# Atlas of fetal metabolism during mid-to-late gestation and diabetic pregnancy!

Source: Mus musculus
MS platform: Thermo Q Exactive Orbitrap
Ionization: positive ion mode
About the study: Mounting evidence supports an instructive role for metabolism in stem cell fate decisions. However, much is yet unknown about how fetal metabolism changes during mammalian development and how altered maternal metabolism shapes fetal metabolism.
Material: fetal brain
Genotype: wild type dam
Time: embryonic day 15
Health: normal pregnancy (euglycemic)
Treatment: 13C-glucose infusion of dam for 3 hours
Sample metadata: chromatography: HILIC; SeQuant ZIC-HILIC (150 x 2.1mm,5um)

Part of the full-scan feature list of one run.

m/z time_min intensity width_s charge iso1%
819.1230 8.59 1.7e5 16 1 30
491.0317 8.59 1.1e5 20 1 29
615.1531 8.59 1.1e5 20 1 21
234.0246 8.59 1.0e5 16 - -
450.0178 8.59 9.7e4 19 - -
290.0196 8.59 8.8e4 16 - -
180.0865 8.59 7.6e4 23 - -
213.0398 8.59 7.5e4 19 - -
630.0702 8.59 7.4e4 22 - -
260.0527 8.59 6.9e4 19 - -
855.0651 8.59 6.1e4 13 - -
279.6855 8.59 5.7e4 26 2 35
138.0548 8.59 4.9e4 16 - -
227.2226 8.59 4.5e4 32 - -
422.0348 8.59 4.1e4 16 - -
442.1841 8.59 4.0e4 16 - -
216.0140 8.59 3.8e4 13 - -
383.2167 8.59 3.7e4 198 - -
175.0824 8.59 3.5e4 16 - -
308.0289 8.59 3.0e4 20 - -
506.0129 8.59 2.8e4 13 - -
433.0527 8.59 2.6e4 13 - -
168.0289 8.59 2.6e4 20 - -
168.0653 8.59 2.6e4 25 - -
109.0763 8.59 2.5e4 29 - -
248.0759 8.59 2.5e4 16 - -
315.1059 8.59 2.4e4 13 - -
192.0028 8.59 2.1e4 16 - -
319.1240 8.59 1.8e4 13 - -
288.1182 8.59 1.8e4 26 - -
247.0477 8.59 1.8e4 44 - -
146.0269 8.65 1.6e5 20 1 15
126.1026 8.65 1.3e5 29 - -
348.0694 8.65 8.5e4 26 - -
212.1319 8.65 8.0e4 20 - -
255.0640 8.65 5.5e4 20 - -
639.1233 8.65 5.4e4 20 - -
780.0940 8.65 3.5e4 19 - -
171.0050 8.65 2.4e4 13 - -
136.0967 8.65 1.9e4 16 - -
284.1962 8.65 1.6e4 25 - -
394.1883 8.65 1.3e4 19 - -
749.1067 8.70 1.5e5 16 1 21
347.1664 8.70 3.1e4 26 - -
214.0140 8.70 2.6e4 34 - -
262.0683 8.70 2.3e4 13 - -
422.2236 8.70 2.0e4 23 - -
147.1014 8.70 1.3e4 29 - -
212.0620 8.75 1.5e5 44 1 8
142.0699 8.75 1.3e5 28 - -
710.0734 8.75 1.3e5 19 1 20
141.9804 8.75 1.2e5 16 - -
494.0804 8.75 9.4e4 16 - -
142.0194 8.75 7.2e4 25 - -
156.0545 8.75 6.5e4 29 - -
156.1279 8.75 6.3e4 41 - -
212.1239 8.75 5.9e4 29 - -
635.0992 8.75 4.9e4 13 - -
327.0076 8.75 2.9e4 150 - -
469.1049 8.75 2.9e4 19 - -
382.1335 8.75 2.2e4 34 - -
245.0418 8.75 2.1e4 13 - -
241.0484 8.81 1.9e5 19 - -
142.0439 8.81 1.8e5 13 - -
212.1284 8.81 1.6e5 44 - -
142.0067 8.81 1.4e5 13 - -
156.0249 8.81 8.6e4 60 - -
157.0738 8.81 7.9e4 47 - -
851.0918 8.81 6.0e4 16 - -
156.0834 8.81 4.5e4 41 - -
449.1093 8.81 4.4e4 31 - -
158.0808 8.81 4.4e4 79 - -
142.0029 8.81 4.4e4 25 - -
212.1382 8.81 4.4e4 102 - -
205.0220 8.81 2.8e4 16 - -
142.0377 8.81 2.6e4 22 - -
142.0149 8.81 2.4e4 25 - -
142.0861 8.81 2.3e4 348 - -
142.0353 8.81 2.3e4 19 - -
523.0858 8.81 2.1e4 13 - -
156.1032 8.81 1.9e4 16 - -
243.1371 8.81 1.3e4 25 - -
305.0267 8.86 1.8e5 22 - -
212.1783 8.86 1.3e5 41 - -
220.0033 8.86 1.3e5 28 - -
847.1208 8.86 1.1e5 13 - -
446.0456 8.86 1.0e5 19 - -
466.0197 8.86 8.0e4 19 - -
184.0038 8.86 6.9e4 38 - -
156.1291 8.86 6.9e4 16 - -
143.0234 8.86 6.8e4 25 - -
156.0991 8.86 5.5e4 35 - -
156.0565 8.86 5.5e4 19 - -
587.0661 8.86 5.3e4 13 - -
146.1649 8.86 4.8e4 16 - -
156.0698 8.86 4.7e4 25 - -
576.0728 8.86 4.6e4 13 - -
607.0386 8.86 4.0e4 13 - -
156.0712 8.86 4.0e4 19 - -
728.0824 8.86 3.7e4 13 - -
335.0632 8.86 3.4e4 28 - -
304.1608 8.86 3.0e4 19 - -
246.0486 8.86 2.7e4 19 - -
262.0261 8.86 2.3e4 16 - -
145.1334 8.86 2.3e4 19 - -
431.0904 8.86 2.2e4 13 - -
245.0894 8.86 2.1e4 13 - -
204.1341 8.86 2.0e4 16 - -
156.0856 8.86 1.9e4 19 - -
220.9994 8.86 1.9e4 16 - -
248.1696 8.86 1.9e4 189 - -
165.1132 8.86 1.6e4 136 - -
319.1605 8.91 1.2e5 16 - -
343.0115 8.91 9.5e4 22 - -
142.0309 8.91 9.2e4 22 - -
519.1779 8.91 8.3e4 44 - -
349.0537 8.91 6.7e4 19 - -
250.0505 8.91 6.5e4 22 - -
494.1321 8.91 5.5e4 16 - -
232.1401 8.91 4.1e4 16 - -
156.0818 8.91 3.2e4 25 - -
290.1452 8.91 3.1e4 12 - -
446.0324 8.91 3.0e4 13 - -
730.0458 8.91 2.5e4 13 - -
137.0455 8.91 1.6e4 15 - -
111.0748 8.91 1.5e4 16 - -
262.1027 8.96 1.2e5 35 1 21
282.2786 8.96 1.1e5 218 1 18
663.0591 8.96 9.3e4 12 - -
247.1397 8.96 4.7e4 16 - -
205.0346 8.96 3.9e4 41 - -
171.0875 8.96 3.0e4 38 - -
261.1199 8.96 2.9e4 41 - -
209.0589 8.96 2.9e4 28 - -
468.1205 8.96 2.8e4 16 - -
219.1335 8.96 2.8e4 12 - -
233.1493 8.96 2.8e4 25 - -
409.1212 8.96 2.5e4 12 - -
263.1231 8.96 2.0e4 12 - -
312.1311 8.96 1.9e4 16 - -
271.1046 8.96 1.8e4 25 - -
590.1276 8.96 1.7e4 16 - -
284.0417 8.96 1.6e4 19 - -
490.0723 8.96 1.5e4 12 - -
221.0764 9.02 1.5e5 19 - -
235.0920 9.02 8.5e4 38 - -
422.9778 9.02 6.7e4 12 - -
522.0404 9.02 5.1e4 12 - -
308.1054 9.02 4.0e4 31 - -
545.9855 9.02 3.9e4 15 - -
305.1083 9.02 3.5e4 19 - -
643.9620 9.02 3.2e4 12 - -
380.1571 9.02 2.2e4 25 - -
217.0816 9.02 2.2e4 28 - -
156.1019 9.02 1.9e4 37 - -
471.0932 9.02 1.9e4 15 - -
329.1559 9.02 1.9e4 15 - -
89.0714 9.02 1.6e4 169 - -
118.0687 9.02 1.2e4 22 - -
219.0262 9.07 2.0e5 22 - -
212.0130 9.07 1.7e5 88 - -
335.0730 9.07 1.2e5 18 - -
248.0871 9.07 8.4e4 18 - -
184.0979 9.07 5.7e4 19 - -
308.0719 9.07 4.4e4 21 - -
307.9479 9.07 4.2e4 34 - -
202.9754 9.07 3.7e4 15 - -
476.0921 9.07 3.3e4 12 - -
465.0772 9.07 3.3e4 18 - -
543.0736 9.07 2.9e4 12 - -
179.0483 9.07 2.6e4 47 - -
403.0034 9.07 2.1e4 12 - -
150.0582 9.07 1.8e4 50 - -
76.0214 9.07 1.6e4 44 - -
135.0481 9.07 1.4e4 18 - -
224.1279 9.07 1.2e4 25 - -
171.0533 9.07 1.2e4 18 - -
308.0664 9.07 1.2e4 31 - -
282.2208 9.07 8.7e3 15 - -
324.0583 9.12 2.3e5 25 1 9
212.0841 9.12 1.5e5 153 - -
256.1021 9.12 1.5e5 18 - -
233.1127 9.12 8.5e4 18 - -
141.9825 9.12 8.3e4 15 - -
299.9693 9.12 5.9e4 18 - -
379.9353 9.12 5.7e4 18 - -
212.1083 9.12 4.7e4 95 - -
502.9434 9.12 4.5e4 12 - -
132.1019 9.12 4.2e4 151 - -
308.1087 9.12 3.9e4 28 - -
270.0638 9.12 3.8e4 15 - -
212.0319 9.12 3.5e4 15 - -
308.2360 9.12 3.4e4 37 - -
600.9204 9.12 3.1e4 12 - -
705.9391 9.12 2.8e4 31 - -
285.1204 9.12 2.5e4 16 - -
293.0971 9.12 2.5e4 28 - -
198.0234 9.12 2.4e4 18 - -
164.0552 9.12 1.9e4 12 - -
148.0336 9.12 1.9e4 18 - -
240.0027 9.12 1.9e4 12 - -
301.0701 9.12 1.9e4 22 - -
84.0440 9.12 1.8e4 25 - -
182.0811 9.12 1.7e4 50 - -
233.0588 9.12 1.7e4 47 - -
549.3988 9.12 1.6e4 19 - -
260.0437 9.12 1.6e4 12 - -
311.0994 9.12 1.4e4 22 - -
218.1244 9.12 1.2e4 22 - -
389.1309 9.17 1.2e5 18 - -
205.0817 9.17 1.2e5 16 - -
278.0630 9.17 1.1e5 25 1 20
588.0856 9.17 1.1e5 16 - -
194.1174 9.17 9.6e4 425 - -
402.0551 9.17 8.6e4 18 1 21
184.0048 9.17 8.1e4 18 - -
282.0999 9.17 7.3e4 31 - -
459.9013 9.17 6.0e4 12 - -
457.9250 9.17 5.0e4 18 - -
261.9846 9.17 4.0e4 22 - -
228.1227 9.17 3.9e4 63 - -
311.0895 9.17 3.6e4 22 - -
98.9846 9.17 3.4e4 16 - -
203.1279 9.17 3.2e4 22 - -
181.0706 9.17 3.0e4 12 - -
706.2252 9.17 3.0e4 44 - -
617.6964 9.17 2.9e4 34 - -
686.0620 9.17 2.7e4 12 - -
176.0916 9.17 2.7e4 47 - -
74.0606 9.17 2.7e4 166 - -
307.9432 9.17 2.6e4 19 - -
496.9700 9.17 2.3e4 22 - -
284.1332 9.17 2.0e4 22 - -
121.0690 9.17 1.8e4 31 - -
408.0756 9.17 1.8e4 12 - -
276.0738 9.17 1.8e4 19 - -
306.0748 9.17 1.4e4 31 - -
116.0110 9.17 1.3e4 12 - -
173.0807 9.17 1.2e4 406 - -
77.0219 9.17 1.2e4 15 - -
212.1751 9.22 1.5e5 16 - -
198.0761 9.22 1.2e5 19 1 12
618.0728 9.22 8.5e4 31 - -
617.9480 9.22 8.3e4 31 - -
617.8221 9.22 6.9e4 34 2 62
618.1985 9.22 6.0e4 31 - -
74.0970 9.22 5.9e4 28 - -
215.1022 9.22 4.3e4 19 - -
212.1356 9.22 4.2e4 44 - -
152.0705 9.22 4.0e4 19 - -
545.0436 9.22 3.4e4 16 - -
336.8934 9.22 3.1e4 19 - -
112.0508 9.22 3.0e4 28 - -
398.9932 9.22 2.5e4 22 - -
433.8860 9.22 2.4e4 13 - -
246.0362 9.22 2.3e4 19 - -
416.8594 9.22 2.2e4 16 - -
161.1282 9.22 2.0e4 22 - -
285.0926 9.22 1.8e4 25 - -
281.0730 9.22 1.6e4 19 - -
120.9661 9.22 1.6e4 22 - -
346.0401 9.22 1.3e4 37 - -
173.0918 9.22 1.3e4 54 - -
304.2477 9.22 1.1e4 47 - -
114.0915 9.27 1.0e5 41 - -
243.0260 9.27 9.6e4 22 1 19
122.0813 9.27 8.0e4 490 - -
171.0051 9.27 7.6e4 16 - -
414.8833 9.27 5.7e4 22 - -
706.0828 9.27 4.5e4 19 - -
256.9273 9.27 4.2e4 25 - -
176.9613 9.27 4.2e4 28 - -
562.1536 9.27 3.6e4 16 - -
469.0489 9.27 3.3e4 19 - -
188.0316 9.27 3.2e4 13 - -
353.9198 9.27 3.0e4 19 - -
358.8751 9.27 2.8e4 19 - -
333.0857 9.27 2.1e4 48 - -
174.0153 9.27 2.0e4 13 - -
249.0461 9.27 2.0e4 19 - -
512.9476 9.27 1.8e4 19 - -
210.0608 9.27 1.8e4 38 - -
273.9537 9.27 1.5e4 16 - -
261.0365 9.33 1.8e5 19 1 21
273.0364 9.33 9.5e4 16 - -
283.0185 9.33 7.8e4 19 1 17
308.0751 9.33 4.2e4 31 1 29
267.0564 9.33 4.1e4 16 - -
264.0468 9.33 3.6e4 19 - -
275.0431 9.33 3.4e4 16 - -
274.0397 9.33 3.4e4 16 - -
219.0051 9.33 3.4e4 16 - -
276.0466 9.33 3.1e4 16 - -
257.1518 9.33 2.7e4 53 - -
278.9092 9.33 2.7e4 25 - -
618.4485 9.33 2.6e4 34 - -
237.0155 9.33 2.5e4 13 - -
277.0499 9.33 2.1e4 16 - -
198.9432 9.33 1.7e4 16 - -
220.0084 9.33 1.6e4 16 - -
280.0697 9.33 1.6e4 16 - -
338.9010 9.33 1.5e4 13 - -
222.0149 9.33 1.4e4 13 - -
414.9701 9.33 1.1e4 13 - -
205.1545 9.38 1.8e5 22 1 8
231.0107 9.38 4.4e4 28 - -
313.0287 9.38 4.0e4 16 - -
303.0468 9.38 3.3e4 26 - -
240.9247 9.38 3.0e4 19 - -
347.1668 9.38 3.0e4 13 - -
291.0469 9.38 2.9e4 19 - -
321.0572 9.38 2.3e4 16 - -
193.9879 9.38 2.0e4 28 - -
332.0530 9.38 1.8e4 22 - -
171.1378 9.38 1.7e4 32 - -
484.1160 9.38 1.5e4 13 - -
436.8650 9.38 1.5e4 19 - -
221.0115 9.38 1.3e4 16 - -
300.9829 9.38 1.3e4 13 - -
309.1651 9.38 1.1e4 16 - -
212.0108 9.43 1.0e5 36 - -
104.0817 9.43 3.2e4 13 - -
665.0370 9.43 2.0e4 23 - -
346.1239 9.43 1.9e4 16 - -
554.0774 9.43 1.5e4 13 - -
244.1901 9.43 9.6e3 28 - -
291.1293 9.48 1.9e5 19 - -
587.0977 9.48 9.2e4 16 1 52
590.1078 9.48 7.9e4 16 - -
292.1325 9.48 7.2e4 16 - -
293.1358 9.48 3.3e4 16 - -
589.0428 9.48 3.0e4 16 - -
428.0786 9.48 2.2e4 16 - -
319.1605 9.48 1.7e4 19 - -
502.9850 9.48 1.7e4 19 - -
104.1105 9.54 2.0e5 20 - -
405.0085 9.54 2.0e5 23 1 12
104.1113 9.54 1.6e5 26 - -
104.0930 9.54 7.4e4 20 - -
104.1225 9.54 6.8e4 13 - -
104.1121 9.54 6.6e4 19 - -
725.9243 9.54 5.7e4 23 1 29
226.0554 9.54 5.1e4 38 - -
605.9784 9.54 5.0e4 20 - -
649.0212 9.54 3.5e4 20 - -
596.0605 9.54 3.2e4 26 - -
595.9344 9.54 1.8e4 23 - -
747.9066 9.54 1.7e4 39 - -
308.0335 9.54 1.6e4 63 - -
175.0819 9.54 1.6e4 23 - -
719.0887 9.54 1.5e4 19 - -
205.1181 9.54 1.5e4 16 - -
257.1683 9.54 1.5e4 311 - -
627.9476 9.59 1.3e5 26 1 25
828.0886 9.59 6.2e4 33 - -
148.0966 9.59 2.6e4 39 - -
596.1853 9.59 2.6e4 22 - -
681.2116 9.59 2.6e4 23 - -
567.9687 9.59 2.2e4 26 - -
513.0191 9.59 2.2e4 19 - -
649.9282 9.59 2.0e4 23 - -
912.0030 9.59 1.8e4 16 - -
289.1137 9.59 1.8e4 54 - -
318.1765 9.59 1.7e4 13 - -
567.9296 9.59 1.2e4 30 - -
97.0280 9.59 1.2e4 13 - -
84.0813 9.59 1.0e4 19 - -
621.3179 9.65 2.3e5 33 - -
710.0769 9.65 2.2e5 39 - -
104.0966 9.65 1.9e5 16 1 7
710.2202 9.65 1.7e5 39 - -
621.5684 9.65 1.4e5 42 - -
212.0865 9.65 1.3e5 140 - -
546.9980 9.65 1.0e5 23 1 34
319.1128 9.65 1.0e5 16 - -
327.5958 9.65 7.8e4 16 2 23
213.0940 9.65 7.1e4 56 - -
621.0670 9.65 6.2e4 42 1 28
104.1147 9.65 4.7e4 19 - -
586.9752 9.65 4.6e4 23 - -
551.9519 9.65 4.6e4 33 1 33
97.9917 9.65 4.4e4 420 - -
212.0510 9.65 3.8e4 84 - -
484.2755 9.65 2.6e4 20 - -
538.0825 9.65 2.5e4 13 - -
386.2309 9.65 2.4e4 20 - -
993.5035 9.65 1.9e4 33 - -
152.0562 9.65 1.9e4 16 - -
643.9259 9.65 1.5e4 23 - -
214.9706 9.65 1.2e4 56 - -
104.1351 9.70 2.1e5 17 1 9
104.1182 9.70 1.7e5 26 - -
709.7904 9.70 1.6e5 36 1 11
178.0537 9.70 1.4e5 16 - -
134.0447 9.70 1.1e5 20 - -
710.3631 9.70 9.6e4 49 - -
709.6471 9.70 8.6e4 29 1 55
136.0617 9.70 7.7e4 124 - -
179.0571 9.70 7.6e4 16 - -
265.1113 9.70 6.3e4 39 - -
